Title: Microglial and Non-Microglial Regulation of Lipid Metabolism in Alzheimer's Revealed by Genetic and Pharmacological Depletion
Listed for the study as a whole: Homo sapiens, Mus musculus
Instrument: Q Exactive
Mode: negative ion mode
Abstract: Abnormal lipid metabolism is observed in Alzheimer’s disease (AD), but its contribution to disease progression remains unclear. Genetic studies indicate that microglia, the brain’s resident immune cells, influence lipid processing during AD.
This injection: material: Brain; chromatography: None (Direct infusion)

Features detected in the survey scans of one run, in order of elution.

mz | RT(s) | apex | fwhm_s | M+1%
910.460 | 8 | 4.3e4 | 4 | -
724.429 | 10 | 4.3e4 | 5 | -
680.571 | 10 | 4.4e4 | 5 | -
698.509 | 11 | 4.3e4 | 4 | -
783.529 | 13 | 4.3e4 | 9 | -
808.928 | 14 | 4.5e4 | 3 | -
730.562 | 14 | 4.5e4 | 5 | -
599.525 | 16 | 4.4e4 | 4 | -
820.928 | 18 | 4.4e4 | 7 | -
845.606 | 20 | 4.3e4 | 6 | -
611.405 | 20 | 4.0e4 | 5 | -
637.432 | 21 | 4.2e4 | 4 | -
785.486 | 21 | 4.3e4 | 3 | -
506.322 | 21 | 4.2e4 | 5 | -
787.850 | 22 | 4.1e4 | 4 | -
876.482 | 22 | 4.4e4 | 4 | -
924.639 | 26 | 4.3e4 | 5 | -
879.496 | 26 | 4.4e4 | 7 | -
851.522 | 26 | 4.3e4 | 8 | -
851.493 | 27 | 4.5e4 | 5 | -
820.929 | 29 | 4.4e4 | 5 | -
926.798 | 29 | 3.8e4 | 4 | -
531.302 | 29 | 3.8e4 | 3 | -
876.483 | 29 | 3.7e4 | 4 | -
777.402 | 30 | 4.5e4 | 6 | -
631.416 | 30 | 4.5e4 | 5 | -
650.400 | 30 | 4.4e4 | 5 | -
700.597 | 30 | 4.3e4 | 7 | -
558.330 | 30 | 4.1e4 | 10 | -
892.530 | 31 | 4.5e4 | 6 | -
805.471 | 31 | 4.4e4 | 4 | -
776.495 | 32 | 4.0e4 | 4 | -
536.341 | 33 | 3.6e4 | 5 | -
893.617 | 33 | 4.4e4 | 9 | -
944.507 | 33 | 3.7e4 | 4 | -
681.500 | 36 | 3.7e4 | 5 | -
845.606 | 36 | 4.3e4 | 6 | -
820.480 | 36 | 4.3e4 | 4 | -
626.525 | 36 | 4.1e4 | 4 | -
776.477 | 36 | 3.9e4 | 5 | -
887.843 | 36 | 3.5e4 | 2 | -
921.612 | 37 | 3.8e4 | 4 | -
655.504 | 38 | 4.3e4 | 3 | -
809.562 | 38 | 4.1e4 | 5 | -
628.380 | 38 | 4.1e4 | 6 | -
708.952 | 38 | 3.9e4 | 6 | -
879.521 | 39 | 4.4e4 | 6 | -
791.596 | 39 | 4.1e4 | 13 | -
641.525 | 39 | 4.1e4 | 11 | -
501.963 | 39 | 3.5e4 | 6 | -
772.581 | 39 | 4.5e4 | 7 | -
884.444 | 39 | 4.2e4 | 9 | -
783.530 | 39 | 4.2e4 | 8 | -
818.579 | 39 | 3.7e4 | 8 | -
877.586 | 39 | 3.3e4 | 7 | -
855.520 | 40 | 4.5e4 | 4 | -
730.562 | 40 | 4.5e4 | 9 | -
659.446 | 40 | 3.7e4 | 5 | -
851.609 | 41 | 4.4e4 | 10 | -
558.329 | 41 | 4.0e4 | 8 | -
746.408 | 41 | 3.6e4 | 6 | -
838.536 | 42 | 3.8e4 | 3 | -
715.566 | 43 | 4.3e4 | 13 | -
645.432 | 43 | 3.4e4 | 4 | -
866.500 | 44 | 4.1e4 | 5 | -
718.526 | 44 | 3.5e4 | 5 | -
821.465 | 44 | 3.1e4 | 5 | -
655.504 | 45 | 3.2e4 | 7 | -
944.507 | 45 | 4.4e4 | 6 | -
893.617 | 45 | 3.9e4 | 5 | -
783.567 | 45 | 3.9e4 | 6 | -
908.920 | 45 | 3.8e4 | 3 | -
858.654 | 47 | 4.5e4 | 17 | -
821.606 | 47 | 3.8e4 | 9 | -
747.432 | 47 | 3.6e4 | 8 | -
684.603 | 47 | 2.7e4 | 4 | -
760.412 | 47 | 4.5e4 | 6 | -
879.497 | 47 | 3.6e4 | 7 | -
626.525 | 48 | 3.7e4 | 7 | -
591.400 | 48 | 3.6e4 | 8 | -
776.495 | 48 | 3.4e4 | 10 | -
869.732 | 48 | 3.0e4 | 4 | -
874.649 | 48 | 3.8e4 | 5 | -
843.590 | 48 | 3.5e4 | 5 | -
903.520 | 48 | 3.3e4 | 10 | -
809.562 | 49 | 4.1e4 | 6 | -
838.536 | 49 | 3.9e4 | 8 | -
714.504 | 49 | 3.3e4 | 4 | -
571.395 | 49 | 3.9e4 | 4 | -
887.844 | 49 | 3.8e4 | 7 | -
592.946 | 50 | 4.1e4 | 8 | -
558.329 | 51 | 4.3e4 | 3 | -
661.543 | 52 | 3.0e4 | 4 | -
780.408 | 53 | 4.3e4 | 14 | -
874.603 | 53 | 4.1e4 | 3 | -
832.541 | 54 | 4.1e4 | 5 | -
958.917 | 54 | 4.3e4 | 4 | -
898.506 | 54 | 4.2e4 | 5 | -
656.572 | 54 | 4.2e4 | 12 | -
819.609 | 54 | 3.9e4 | 5 | -
889.668 | 54 | 3.9e4 | 6 | -
702.540 | 55 | 3.9e4 | 8 | -
527.369 | 55 | 3.7e4 | 3 | -
751.425 | 56 | 4.5e4 | 35 | -
783.528 | 56 | 4.2e4 | 6 | -
655.504 | 56 | 3.9e4 | 8 | -
960.930 | 56 | 3.7e4 | 4 | -
873.593 | 56 | 4.1e4 | 14 | -
879.521 | 57 | 4.4e4 | 6 | -
889.505 | 57 | 3.4e4 | 6 | -
864.613 | 58 | 4.1e4 | 3 | -
807.569 | 58 | 3.9e4 | 6 | -
628.379 | 58 | 3.5e4 | 6 | -
780.582 | 58 | 3.2e4 | 7 | -
884.444 | 59 | 4.2e4 | 5 | -
815.722 | 59 | 3.6e4 | 6 | -
741.500 | 59 | 3.4e4 | 3 | -
629.373 | 59 | 3.2e4 | 5 | -
976.924 | 59 | 4.3e4 | 16 | -
776.495 | 59 | 3.9e4 | 6 | -
887.844 | 59 | 3.3e4 | 4 | -
886.441 | 60 | 2.9e4 | 4 | -
785.443 | 62 | 3.5e4 | 4 | -
654.556 | 62 | 3.9e4 | 8 | -
876.482 | 64 | 4.3e4 | 14 | -
819.610 | 64 | 3.1e4 | 6 | -
702.541 | 64 | 4.0e4 | 4 | -
946.577 | 64 | 3.7e4 | 7 | -
941.801 | 64 | 3.2e4 | 4 | -
769.516 | 65 | 4.3e4 | 5 | -
866.515 | 66 | 3.6e4 | 7 | -
681.500 | 66 | 3.3e4 | 7 | -
889.506 | 66 | 4.5e4 | 4 | -
852.524 | 66 | 3.9e4 | 10 | -
680.572 | 66 | 3.9e4 | 15 | -
974.782 | 66 | 3.7e4 | 10 | -
753.559 | 66 | 3.2e4 | 4 | -
531.302 | 66 | 3.1e4 | 3 | -
818.579 | 67 | 4.5e4 | 19 | -
903.521 | 67 | 4.0e4 | 6 | -
849.593 | 67 | 3.8e4 | 5 | -
782.602 | 67 | 3.6e4 | 3 | -
864.612 | 67 | 3.8e4 | 6 | -
914.495 | 67 | 3.2e4 | 5 | -
759.470 | 69 | 4.3e4 | 5 | -
791.596 | 69 | 3.8e4 | 6 | -
851.570 | 70 | 3.8e4 | 3 | -
795.593 | 71 | 3.6e4 | 11 | -
906.592 | 71 | 2.7e4 | 7 | -
746.408 | 72 | 4.5e4 | 14 | -
807.569 | 72 | 4.5e4 | 14 | -
851.493 | 72 | 4.4e4 | 8 | -
821.606 | 72 | 4.3e4 | 6 | -
876.483 | 72 | 4.2e4 | 5 | -
886.441 | 72 | 4.0e4 | 4 | -
724.429 | 72 | 3.9e4 | 14 | -
684.471 | 72 | 3.8e4 | 4 | -
903.520 | 72 | 3.7e4 | 6 | -
832.540 | 72 | 3.3e4 | 3 | -
776.495 | 72 | 4.2e4 | 6 | -
741.500 | 74 | 3.8e4 | 7 | -
864.613 | 74 | 3.5e4 | 5 | -
685.588 | 74 | 3.1e4 | 3 | -
760.413 | 74 | 2.7e4 | 2 | -
889.669 | 75 | 3.3e4 | 6 | -
848.562 | 76 | 3.6e4 | 6 | -
872.516 | 77 | 4.3e4 | 16 | -
684.471 | 77 | 3.3e4 | 6 | -
824.351 | 77 | 2.8e4 | 4 | -
770.567 | 78 | 4.0e4 | 10 | -
860.470 | 78 | 3.6e4 | 4 | -
877.528 | 78 | 3.6e4 | 4 | -
921.845 | 78 | 3.1e4 | 2 | -
919.596 | 78 | 4.2e4 | 3 | -
755.497 | 78 | 3.5e4 | 6 | -
820.539 | 78 | 3.3e4 | 6 | -
506.322 | 79 | 4.5e4 | 11 | -
864.501 | 79 | 3.8e4 | 3 | -
886.919 | 80 | 4.3e4 | 10 | -
741.500 | 80 | 4.1e4 | 8 | -
868.946 | 80 | 4.0e4 | 11 | -
509.953 | 80 | 3.8e4 | 6 | -
856.514 | 80 | 4.3e4 | 8 | -
807.675 | 80 | 4.2e4 | 12 | -
758.566 | 80 | 4.1e4 | 5 | -
715.565 | 80 | 3.9e4 | 6 | -
876.482 | 80 | 3.8e4 | 16 | -
818.605 | 80 | 3.7e4 | 5 | -
851.520 | 80 | 3.3e4 | 5 | -
802.493 | 80 | 3.3e4 | 3 | -
783.529 | 81 | 4.5e4 | 20 | -
890.680 | 81 | 3.7e4 | 4 | -
821.606 | 81 | 4.0e4 | 8 | -
654.556 | 82 | 4.4e4 | 4 | -
629.373 | 82 | 3.0e4 | 2 | -
753.559 | 83 | 3.4e4 | 11 | -
790.416 | 83 | 4.4e4 | 5 | -
776.495 | 84 | 4.4e4 | 5 | -
651.473 | 84 | 3.3e4 | 4 | -
631.540 | 84 | 3.3e4 | 6 | -
